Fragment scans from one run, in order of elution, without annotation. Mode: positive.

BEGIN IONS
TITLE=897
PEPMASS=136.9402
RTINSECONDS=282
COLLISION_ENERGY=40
77.1865 100
68.0974 97
113.4838 96
93.6883 90
88.4550 89
63.9834 86
60.7684 82
67.1158 75
74.2679 74
55.4104 70
59.3038 67
END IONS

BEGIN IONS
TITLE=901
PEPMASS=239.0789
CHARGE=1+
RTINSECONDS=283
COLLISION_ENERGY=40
59.0607 100
END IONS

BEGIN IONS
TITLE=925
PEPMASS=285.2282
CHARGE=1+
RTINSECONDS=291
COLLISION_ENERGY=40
59.0607 100
END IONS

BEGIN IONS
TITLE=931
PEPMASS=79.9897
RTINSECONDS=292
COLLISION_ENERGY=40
62.2851 100
56.5326 94
END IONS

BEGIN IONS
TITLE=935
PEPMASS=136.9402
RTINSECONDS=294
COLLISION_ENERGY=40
126.8457 100
103.9404 75
END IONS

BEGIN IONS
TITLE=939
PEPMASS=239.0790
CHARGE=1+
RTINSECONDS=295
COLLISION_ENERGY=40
59.0607 100
89.0598 6
END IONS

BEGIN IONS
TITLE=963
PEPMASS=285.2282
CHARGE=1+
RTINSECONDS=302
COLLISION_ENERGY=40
59.0607 100
END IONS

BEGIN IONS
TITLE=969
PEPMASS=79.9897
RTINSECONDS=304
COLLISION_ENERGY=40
69.1204 100
63.9559 73
END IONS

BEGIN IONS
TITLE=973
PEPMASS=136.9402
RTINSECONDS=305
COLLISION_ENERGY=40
98.4307 100
69.8259 90
69.6365 84
69.8343 81
69.8437 79
64.3790 75
67.7685 72
END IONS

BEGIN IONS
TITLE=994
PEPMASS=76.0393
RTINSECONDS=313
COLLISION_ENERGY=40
58.0655 100
END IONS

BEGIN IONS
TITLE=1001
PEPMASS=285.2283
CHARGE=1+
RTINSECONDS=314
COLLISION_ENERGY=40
59.0607 100
END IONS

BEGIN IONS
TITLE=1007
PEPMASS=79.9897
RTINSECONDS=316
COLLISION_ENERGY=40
70.5525 100
68.4283 94
62.5254 85
60.8520 83
73.1308 81
73.6065 80
62.3277 78
51.1221 77
51.9338 71
END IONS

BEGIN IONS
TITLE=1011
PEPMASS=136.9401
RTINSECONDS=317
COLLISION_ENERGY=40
98.0247 100
107.1203 89
58.9585 87
END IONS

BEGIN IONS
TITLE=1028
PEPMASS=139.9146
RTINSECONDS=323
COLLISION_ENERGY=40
75.0756 100
60.6761 48
98.9838 45
73.2524 44
65.2225 43
57.5298 43
65.7719 43
68.4358 40
87.7890 39
END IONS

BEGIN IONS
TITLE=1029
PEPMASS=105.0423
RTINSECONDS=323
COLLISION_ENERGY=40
64.0158 100
62.0603 78
72.7290 36
60.4522 34
52.4076 31
END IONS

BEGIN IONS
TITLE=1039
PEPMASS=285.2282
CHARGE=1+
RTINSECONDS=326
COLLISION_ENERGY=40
59.0607 100
END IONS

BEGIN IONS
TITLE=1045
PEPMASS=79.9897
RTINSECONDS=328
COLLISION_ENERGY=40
74.5721 100
END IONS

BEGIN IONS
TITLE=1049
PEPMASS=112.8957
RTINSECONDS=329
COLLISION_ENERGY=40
112.8958 100
85.8971 27
54.1181 24
END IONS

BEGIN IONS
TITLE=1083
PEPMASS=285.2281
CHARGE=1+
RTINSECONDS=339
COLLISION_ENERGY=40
59.0607 100
END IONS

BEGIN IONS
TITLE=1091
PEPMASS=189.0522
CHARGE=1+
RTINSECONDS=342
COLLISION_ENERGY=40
108.5424 100
149.5849 90
74.6088 88
142.5456 85
102.3790 83
83.9949 78
100.7567 78
END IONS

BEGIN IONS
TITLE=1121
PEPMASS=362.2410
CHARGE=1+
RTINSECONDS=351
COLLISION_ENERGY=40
362.2413 100
END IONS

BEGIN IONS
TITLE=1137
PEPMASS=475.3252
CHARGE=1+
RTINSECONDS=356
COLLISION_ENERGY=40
475.3257 100
457.3156 1
END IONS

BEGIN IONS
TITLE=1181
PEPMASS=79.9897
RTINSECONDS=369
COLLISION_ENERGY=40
61.0696 100
50.6975 87
66.8315 86
74.7927 85
54.5365 83
END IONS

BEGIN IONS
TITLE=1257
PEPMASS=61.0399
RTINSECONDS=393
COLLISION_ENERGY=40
61.0399 100
52.4495 1
50.6094 1
57.4303 1
END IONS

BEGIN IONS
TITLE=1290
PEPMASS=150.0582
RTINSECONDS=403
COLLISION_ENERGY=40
56.0498 100
104.0532 75
132.1019 42
86.0600 40
88.0761 39
133.0322 38
133.0484 35
61.0109 33
END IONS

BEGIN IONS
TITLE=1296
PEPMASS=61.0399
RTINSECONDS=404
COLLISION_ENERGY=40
61.0399 100
56.2836 2
50.1425 2
END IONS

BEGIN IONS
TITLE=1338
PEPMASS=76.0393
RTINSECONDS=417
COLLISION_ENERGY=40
58.0655 100
END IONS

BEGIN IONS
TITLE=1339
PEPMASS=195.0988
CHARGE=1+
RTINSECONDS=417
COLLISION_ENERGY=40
59.0607 100
END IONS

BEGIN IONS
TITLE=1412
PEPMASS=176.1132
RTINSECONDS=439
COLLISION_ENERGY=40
129.1047 100
111.0813 5
END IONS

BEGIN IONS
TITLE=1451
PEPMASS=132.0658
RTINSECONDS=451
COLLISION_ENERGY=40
86.0965 100
69.0700 7
END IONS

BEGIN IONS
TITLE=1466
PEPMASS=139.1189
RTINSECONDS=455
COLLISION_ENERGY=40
92.1103 100
74.0867 8
END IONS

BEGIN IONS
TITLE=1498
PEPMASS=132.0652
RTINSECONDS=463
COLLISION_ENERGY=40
86.0965 100
69.0700 8
END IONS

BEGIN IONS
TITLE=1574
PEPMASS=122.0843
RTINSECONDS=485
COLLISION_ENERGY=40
75.0757 100
122.0845 30
END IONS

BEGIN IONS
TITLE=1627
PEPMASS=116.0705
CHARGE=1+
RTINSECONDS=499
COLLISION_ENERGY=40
70.0653 100
116.0707 27
END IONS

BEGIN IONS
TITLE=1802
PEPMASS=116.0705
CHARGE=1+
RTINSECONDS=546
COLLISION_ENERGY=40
70.0653 100
116.0707 30
END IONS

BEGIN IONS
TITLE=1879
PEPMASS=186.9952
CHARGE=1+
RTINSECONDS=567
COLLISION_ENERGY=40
104.9924 100
END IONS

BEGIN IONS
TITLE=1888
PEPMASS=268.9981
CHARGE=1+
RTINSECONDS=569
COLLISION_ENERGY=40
104.9924 100
END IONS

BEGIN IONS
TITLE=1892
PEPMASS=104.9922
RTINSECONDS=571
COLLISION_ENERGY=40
61.1601 100
END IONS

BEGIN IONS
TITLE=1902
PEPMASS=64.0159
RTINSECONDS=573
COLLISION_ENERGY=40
51.1934 100
59.8094 94
58.3835 88
END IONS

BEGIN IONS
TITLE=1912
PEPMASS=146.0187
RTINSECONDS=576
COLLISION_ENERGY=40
104.9922 100
117.0444 12
116.8770 12
90.6591 11
79.3517 10
83.7874 10
86.3870 10
55.5053 9
END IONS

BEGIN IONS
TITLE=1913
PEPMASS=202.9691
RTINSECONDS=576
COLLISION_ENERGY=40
67.7189 100
174.0294 100
97.6910 92
89.7222 84
79.6698 81
55.9860 79
END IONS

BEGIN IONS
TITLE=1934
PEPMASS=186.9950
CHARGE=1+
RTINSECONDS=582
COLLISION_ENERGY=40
104.9923 100
158.3465 5
110.2561 4
53.1618 4
150.1141 4
61.9913 4
END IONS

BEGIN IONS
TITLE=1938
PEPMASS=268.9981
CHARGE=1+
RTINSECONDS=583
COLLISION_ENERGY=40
104.9923 100
END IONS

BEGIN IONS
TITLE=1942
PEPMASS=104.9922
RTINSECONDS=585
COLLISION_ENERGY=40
53.8358 100
92.1770 96
72.1990 93
86.9642 92
50.3549 90
59.9722 83
52.2075 80
END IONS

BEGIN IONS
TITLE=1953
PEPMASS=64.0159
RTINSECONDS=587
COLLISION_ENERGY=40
54.2174 100
59.9799 87
54.1236 80
60.3563 68
END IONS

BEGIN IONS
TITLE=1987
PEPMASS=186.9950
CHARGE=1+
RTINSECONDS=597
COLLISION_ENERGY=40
104.9923 100
174.4507 5
80.7551 4
END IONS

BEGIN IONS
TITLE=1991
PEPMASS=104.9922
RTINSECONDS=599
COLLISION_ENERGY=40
52.7858 100
62.7001 100
60.2915 93
61.1993 90
75.6309 88
52.1348 87
56.8706 86
END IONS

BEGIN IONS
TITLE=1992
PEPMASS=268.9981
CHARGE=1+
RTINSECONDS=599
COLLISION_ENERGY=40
104.9924 100
END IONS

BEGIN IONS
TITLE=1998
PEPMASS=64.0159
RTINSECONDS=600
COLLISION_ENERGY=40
57.1919 100
56.7625 95
54.5399 92
END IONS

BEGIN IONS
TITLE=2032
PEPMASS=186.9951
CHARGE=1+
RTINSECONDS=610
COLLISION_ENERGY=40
104.9924 100
END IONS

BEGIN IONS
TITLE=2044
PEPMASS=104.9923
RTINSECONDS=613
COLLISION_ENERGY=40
76.9277 100
68.0946 97
80.1078 95
89.8621 95
94.9428 93
59.0863 91
79.0488 91
53.9011 89
74.9850 89
74.8937 85
75.8760 82
77.8814 82
67.0854 77
50.0070 71
53.0453 71
50.9345 66
57.0000 65
END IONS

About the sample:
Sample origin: Mus musculus
MS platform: Thermo Q Exactive Orbitrap
Sample: genotype: myeloid Arg1 knockout (LysM-Cre; Arg1fl/fl); material: tumor interstitial fluid (pancreatic ductal adenocarcinoma); chromatography: HILIC; XBridge Amide (100 x 4.6mm,3.5um)
Study: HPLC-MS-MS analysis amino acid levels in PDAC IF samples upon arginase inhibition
